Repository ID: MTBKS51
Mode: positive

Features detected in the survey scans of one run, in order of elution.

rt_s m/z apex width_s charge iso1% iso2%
841 335.274 4.3e1 7 - - -
841 746.530 1.1e2 39 1 46 -
841 659.487 6.5e1 4 - - -
841 445.104 5.4e1 8 - - -
841 498.382 5.4e1 10 - - -
842 186.979 6.4e1 3 - - -
842 702.506 1.3e2 15 - - -
842 465.384 4.6e1 5 - - -
843 702.510 1.2e2 13 - - -
843 438.378 9.9e1 19 - - -
843 186.976 7.3e1 5 - - -
843 661.206 7.2e1 4 - - -
843 528.399 7.1e1 5 - - -
843 671.262 5.3e1 18 - - -
843 670.268 4.8e1 10 - - -
843 462.392 4.5e1 4 - - -
844 614.460 1.6e2 54 1 45 -
844 658.483 1.4e2 52 - - -
844 482.387 9.5e1 20 - - -
844 280.256 5.7e1 8 - - -
844 352.312 1.4e2 13 - - -
844 410.344 7.4e1 23 - - -
845 424.367 7.1e1 14 - - -
846 496.401 6.6e1 8 - - -
846 462.385 5.4e1 3 - - -
846 445.109 4.5e1 5 - - -
846 439.388 4.2e1 14 - - -
846 570.436 1.4e2 22 - - -
847 661.197 9.1e1 9 - - -
847 790.550 7.1e1 12 - - -
847 366.311 4.6e1 16 - - -
848 186.979 7.4e1 4 - - -
848 571.441 5.8e1 11 - - -
849 512.398 5.5e1 19 - - -
849 450.395 5.6e1 17 - - -
850 352.308 1.4e2 21 - - -
850 263.231 6.2e1 14 - - -
850 572.436 5.5e1 3 - - -
850 659.487 5.2e1 6 - - -
850 335.271 5.1e1 6 - - -
